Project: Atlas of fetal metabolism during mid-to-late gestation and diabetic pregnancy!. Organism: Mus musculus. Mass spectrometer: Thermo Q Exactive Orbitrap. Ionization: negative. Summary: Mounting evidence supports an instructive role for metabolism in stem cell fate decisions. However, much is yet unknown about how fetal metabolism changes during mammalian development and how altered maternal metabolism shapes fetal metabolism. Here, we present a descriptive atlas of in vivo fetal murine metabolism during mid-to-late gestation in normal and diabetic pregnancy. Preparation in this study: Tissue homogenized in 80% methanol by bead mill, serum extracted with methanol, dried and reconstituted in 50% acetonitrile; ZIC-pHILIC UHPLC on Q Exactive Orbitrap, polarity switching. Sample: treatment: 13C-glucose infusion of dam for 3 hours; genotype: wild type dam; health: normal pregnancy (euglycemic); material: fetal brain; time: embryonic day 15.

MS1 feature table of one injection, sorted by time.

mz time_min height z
233.020 4.77 2.1e4 -
195.043 4.83 1.7e5 1
150.038 4.83 1.7e5 -
182.898 4.83 1.2e5 -
390.114 4.83 1.0e5 1
145.998 4.83 7.5e4 -
188.035 4.83 6.8e4 -
146.063 4.83 6.8e4 -
147.995 4.83 5.1e4 -
244.031 4.83 5.0e4 -
148.062 4.83 4.7e4 -
198.053 4.83 4.1e4 -
317.099 4.83 4.0e4 -
209.040 4.83 3.9e4 -
184.892 4.83 3.8e4 -
184.987 4.83 3.6e4 -
139.013 4.83 3.6e4 -
82.028 4.83 3.5e4 -
146.050 4.83 3.2e4 -
390.132 4.83 3.1e4 -
275.008 4.83 3.0e4 -
94.954 4.83 3.0e4 -
231.022 4.83 2.7e4 -
232.025 4.83 2.7e4 -
148.021 4.83 2.7e4 -
325.113 4.83 2.5e4 -
359.130 4.83 1.9e4 -
244.118 4.83 1.8e4 -
243.086 4.83 1.6e4 -
114.935 4.83 1.4e4 -
246.108 4.83 1.2e4 -
116.034 4.88 2.1e5 -
322.008 4.88 1.4e5 -
74.023 4.88 1.3e5 -
248.076 4.88 4.9e4 -
182.011 4.88 4.3e4 -
104.034 4.88 4.1e4 -
148.024 4.88 3.9e4 -
100.039 4.88 3.6e4 -
148.090 4.88 3.4e4 -
319.076 4.88 3.3e4 -
266.062 4.88 3.2e4 -
148.036 4.88 3.0e4 -
296.073 4.88 2.9e4 -
220.027 4.88 2.7e4 -
233.077 4.88 2.6e4 -
147.041 4.88 2.6e4 -
418.182 4.88 2.4e4 -
357.133 4.88 2.1e4 -
291.082 4.88 2.0e4 -
257.924 4.88 1.9e4 -
95.024 4.88 1.5e4 -
134.972 4.88 1.5e4 -
94.976 4.88 1.4e4 -
272.018 4.88 1.3e4 -
192.032 4.94 1.2e5 -
320.010 4.94 1.0e5 -
126.904 4.94 7.5e4 -
184.967 4.94 5.6e4 -
210.043 4.94 4.9e4 -
317.994 4.94 4.7e4 -
209.023 4.94 4.2e4 -
293.098 4.94 4.0e4 -
168.026 4.94 3.6e4 -
406.197 4.94 3.2e4 -
283.133 4.94 2.9e4 -
320.061 4.94 2.9e4 -
219.097 4.94 2.1e4 -
138.986 4.94 2.0e4 -
249.149 4.94 1.9e4 -
367.117 4.94 1.7e4 -
185.055 4.94 1.6e4 -
143.045 4.94 1.5e4 -
203.066 4.99 1.8e5 -
320.160 4.99 1.1e5 1
414.169 4.99 9.4e4 1
369.059 4.99 5.6e4 -
176.001 4.99 5.4e4 -
216.098 4.99 2.9e4 -
134.027 4.99 2.3e4 -
134.081 4.99 2.0e4 -
197.957 4.99 1.6e4 -
225.063 5.04 1.8e5 1
298.955 5.04 1.3e5 -
225.054 5.04 5.9e4 -
230.102 5.04 4.2e4 -
180.032 5.04 4.1e4 -
315.038 5.04 4.1e4 -
329.065 5.04 3.8e4 -
299.007 5.04 3.7e4 -
404.166 5.04 3.6e4 -
265.056 5.04 3.3e4 -
125.989 5.04 3.1e4 -
241.037 5.04 2.8e4 -
116.049 5.04 2.8e4 -
429.153 5.04 2.6e4 -
166.065 5.04 2.1e4 -
264.087 5.04 2.1e4 -
350.108 5.04 1.8e4 -
174.953 5.04 1.7e4 -
344.074 5.09 1.5e5 -
425.108 5.09 8.3e4 -
346.090 5.09 7.4e4 -
155.045 5.09 7.0e4 -
387.116 5.09 3.3e4 -
316.116 5.09 3.3e4 -
124.952 5.09 2.9e4 -
124.985 5.09 2.9e4 -
185.021 5.09 2.7e4 -
338.072 5.09 2.5e4 -
368.072 5.09 1.9e4 -
203.004 5.09 1.8e4 -
141.065 5.09 1.8e4 -
447.090 5.09 1.7e4 -
122.974 5.14 1.5e5 -
199.113 5.14 1.2e5 -
259.129 5.14 1.1e5 -
154.049 5.14 8.4e4 -
403.111 5.14 6.9e4 -
373.053 5.14 6.7e4 -
347.017 5.14 4.6e4 -
199.071 5.14 4.0e4 -
433.121 5.14 3.5e4 -
437.168 5.14 2.7e4 -
467.117 5.14 2.6e4 -
392.077 5.14 2.0e4 -
457.155 5.14 2.0e4 -
142.065 5.14 1.5e4 -
315.002 5.19 2.2e5 1
325.035 5.19 1.6e5 -
80.973 5.19 1.0e5 -
302.014 5.19 7.5e4 -
477.058 5.19 5.1e4 -
298.963 5.19 4.2e4 -
336.085 5.19 3.7e4 -
78.957 5.19 3.4e4 -
224.037 5.19 3.1e4 -
379.014 5.19 3.1e4 -
182.945 5.19 2.8e4 -
203.029 5.19 2.8e4 -
96.983 5.19 2.5e4 -
182.979 5.19 2.2e4 -
77.013 5.19 2.1e4 -
176.032 5.19 1.8e4 -
113.034 5.19 1.7e4 -
80.010 5.19 1.7e4 -
297.152 5.19 1.6e4 -
156.102 5.19 1.4e4 -
286.991 5.19 1.4e4 -
199.027 5.25 2.3e5 -
198.962 5.25 2.0e5 -
199.029 5.25 1.9e5 -
407.067 5.25 1.5e5 -
99.007 5.25 1.4e5 -
199.007 5.25 1.2e5 -
199.067 5.25 1.0e5 -
225.033 5.25 1.0e5 -
621.108 5.25 9.3e4 1
199.024 5.25 8.2e4 -
199.075 5.25 5.6e4 -
610.168 5.25 5.3e4 -
503.054 5.25 5.3e4 -
443.045 5.25 4.7e4 -
236.992 5.25 4.5e4 -
406.071 5.25 3.7e4 -
199.058 5.25 3.5e4 -
536.128 5.25 3.3e4 -
437.038 5.25 3.2e4 -
511.040 5.25 2.8e4 -
281.051 5.25 2.7e4 -
411.030 5.25 2.6e4 -
359.074 5.25 2.6e4 -
629.094 5.25 2.5e4 -
381.066 5.25 2.5e4 -
379.991 5.25 2.4e4 -
277.014 5.25 2.3e4 -
199.110 5.30 2.0e5 -
317.017 5.30 1.6e5 -
183.027 5.30 1.1e5 -
399.050 5.30 9.8e4 -
157.024 5.30 5.4e4 -
199.060 5.30 4.4e4 -
632.150 5.30 4.1e4 -
643.089 5.30 3.8e4 -
293.113 5.30 3.4e4 -
185.026 5.30 3.4e4 -
121.049 5.30 3.4e4 -
398.053 5.30 2.8e4 -
226.953 5.30 1.7e4 -
402.969 5.30 1.7e4 -
493.021 5.30 1.4e4 -
458.964 5.30 1.4e4 -
381.030 5.35 2.2e5 1
391.032 5.35 1.2e5 1
191.087 5.35 1.1e5 -
380.987 5.35 9.5e4 -
265.009 5.35 7.4e4 -
199.064 5.35 6.5e4 -
110.034 5.35 6.2e4 -
129.057 5.35 5.8e4 -
413.045 5.35 4.6e4 -
261.005 5.35 4.3e4 -
388.080 5.35 4.2e4 -
217.015 5.35 3.7e4 -
429.048 5.35 3.6e4 -
422.142 5.35 2.8e4 -
390.035 5.35 2.6e4 -
603.014 5.35 2.3e4 -
171.040 5.35 2.2e4 -
105.054 5.35 2.0e4 -
514.097 5.35 1.9e4 -
158.027 5.35 1.9e4 -
254.994 5.35 1.8e4 -
233.041 5.35 1.7e4 -
305.001 5.35 1.7e4 -
200.002 5.35 1.5e4 -
173.025 5.35 1.5e4 -
143.011 5.35 1.4e4 -
182.955 5.41 9.5e4 -
450.978 5.41 5.8e4 -
442.122 5.41 5.2e4 -
363.105 5.41 4.4e4 -
363.073 5.41 3.8e4 -
159.028 5.41 3.4e4 -
393.115 5.41 3.2e4 -
184.952 5.41 3.0e4 -
402.106 5.41 2.6e4 -
433.192 5.41 2.4e4 -
450.947 5.41 2.3e4 -
373.100 5.41 1.9e4 -
464.103 5.41 1.8e4 -
409.073 5.41 1.8e4 -
127.039 5.41 1.7e4 -
326.983 5.41 1.7e4 -
171.065 5.46 2.1e5 1
173.055 5.46 1.5e5 1
146.081 5.46 1.5e5 -
293.996 5.46 1.2e5 -
190.948 5.46 1.0e5 -
390.079 5.46 1.0e5 -
371.973 5.46 7.8e4 -
191.011 5.46 7.4e4 -
191.048 5.46 7.0e4 -
128.978 5.46 5.6e4 -
420.126 5.46 3.9e4 -
261.011 5.46 3.7e4 -
453.165 5.46 2.5e4 -
224.082 5.46 2.4e4 -
236.059 5.46 2.2e4 -
432.106 5.46 1.6e4 -
158.045 5.46 1.5e4 -
152.994 5.51 1.5e5 -
351.070 5.51 9.8e4 -
187.096 5.51 6.9e4 -
116.037 5.51 5.0e4 -
191.007 5.51 3.2e4 -
190.984 5.51 2.6e4 -
279.098 5.51 2.4e4 -
127.075 5.51 2.3e4 -
465.087 5.51 2.2e4 -
412.108 5.51 2.2e4 -
109.039 5.51 2.0e4 -
243.074 5.51 2.0e4 -
223.027 5.51 1.9e4 -
122.023 5.51 1.3e4 -
251.003 5.51 1.3e4 -
152.034 5.51 1.3e4 -
435.088 5.56 9.8e4 1
376.117 5.56 8.4e4 1
264.059 5.56 6.2e4 -
191.045 5.56 5.7e4 -
364.984 5.56 5.0e4 -
343.052 5.56 5.0e4 -
213.000 5.56 4.2e4 -
129.034 5.56 3.6e4 -
480.138 5.56 2.4e4 -
326.059 5.56 1.9e4 -
304.052 5.56 1.5e4 -
305.018 5.56 1.4e4 -
317.098 5.61 7.0e4 -
190.989 5.61 6.6e4 -
116.103 5.61 5.8e4 -
265.043 5.61 5.8e4 -
148.061 5.61 4.8e4 -
116.056 5.61 4.3e4 -
190.951 5.61 3.7e4 -
433.121 5.61 3.7e4 -
131.022 5.61 3.4e4 -
182.930 5.61 3.3e4 -
239.566 5.61 2.8e4 -
116.038 5.61 2.6e4 -
454.148 5.61 2.5e4 -
280.104 5.61 2.0e4 -
210.985 5.61 2.0e4 -
308.098 5.61 1.9e4 -
327.043 5.61 1.9e4 -
185.043 5.61 1.7e4 -
433.072 5.61 1.5e4 -
134.960 5.61 1.4e4 -
361.149 5.61 1.3e4 -
150.041 5.66 7.1e4 -
122.966 5.66 5.6e4 -
302.135 5.66 4.7e4 -
171.076 5.66 4.3e4 -
166.110 5.66 2.7e4 -
455.096 5.66 2.0e4 -
250.986 5.66 1.8e4 -
197.957 5.66 1.7e4 -
138.940 5.66 1.4e4 -
306.057 5.66 1.4e4 -
233.077 5.72 1.1e5 1
206.045 5.72 8.9e4 1
784.148 5.72 8.8e4 1
143.045 5.72 5.3e4 -
391.570 5.72 3.9e4 -
192.087 5.72 2.7e4 -
166.956 5.72 2.0e4 -
140.977 5.72 1.9e4 -
371.081 5.72 1.9e4 -
336.119 5.72 1.7e4 -
194.939 5.72 1.7e4 -
297.045 5.72 1.4e4 -
157.060 5.72 1.3e4 -
345.022 5.72 1.3e4 -
149.044 5.77 1.9e5 -
105.018 5.77 1.6e5 -
165.075 5.77 1.4e5 -
258.920 5.77 5.5e4 -
154.946 5.77 5.3e4 -
173.956 5.77 3.4e4 -
206.065 5.77 2.6e4 -
174.953 5.77 2.4e4 -
116.058 5.77 2.3e4 -
188.938 5.77 2.2e4 -
128.980 5.77 2.0e4 -
220.935 5.77 2.0e4 -
360.104 5.77 1.9e4 -
166.045 5.77 1.8e4 -
215.046 5.77 1.7e4 -
246.109 5.77 1.6e4 -
290.028 5.77 1.6e4 -
125.034 5.77 1.6e4 -
272.018 5.77 1.3e4 -
302.035 5.77 1.2e4 -
236.004 5.83 1.0e5 -
140.985 5.83 7.5e4 -
276.931 5.83 4.7e4 -
232.924 5.83 4.6e4 -
218.029 5.83 4.3e4 -
240.054 5.83 3.7e4 -
145.060 5.83 3.7e4 -
129.002 5.83 3.6e4 -
253.030 5.83 3.2e4 -
205.081 5.83 3.1e4 -
215.091 5.83 2.7e4 -
134.972 5.83 2.4e4 -
313.003 5.83 2.4e4 -
296.073 5.83 2.3e4 -
166.030 5.83 2.3e4 -
213.077 5.83 2.2e4 -
343.062 5.83 1.9e4 -
238.030 5.83 1.9e4 -
300.119 5.83 1.9e4 -
342.042 5.83 1.8e4 -
370.043 5.83 1.6e4 -
112.039 5.83 1.6e4 -
199.096 5.83 1.6e4 -
100.002 5.83 1.3e4 -
131.045 5.88 1.9e5 -
88.039 5.88 1.8e5 -
254.033 5.88 1.7e5 -
187.107 5.88 1.4e5 -
212.022 5.88 1.1e5 -
222.043 5.88 7.1e4 -
390.980 5.88 5.7e4 -
305.062 5.88 4.8e4 -
429.150 5.88 4.5e4 -
232.064 5.88 4.1e4 -
305.010 5.88 4.0e4 -
114.050 5.88 4.0e4 -
196.027 5.88 3.9e4 -
177.039 5.88 3.4e4 -
114.058 5.88 3.3e4 -
138.021 5.88 3.2e4 -
189.075 5.88 2.8e4 -
128.009 5.88 2.5e4 -
292.046 5.88 2.3e4 -
288.020 5.88 2.3e4 -
179.034 5.88 1.9e4 -
127.997 5.88 1.9e4 -
342.133 5.88 1.8e4 -
323.072 5.88 1.8e4 -
208.934 5.88 1.7e4 -
185.154 5.88 1.5e4 -
236.173 5.88 1.3e4 -
300.038 5.93 2.1e5 1
226.038 5.93 1.7e5 -
252.108 5.93 1.3e5 -
182.988 5.93 9.2e4 -
117.065 5.93 8.4e4 -
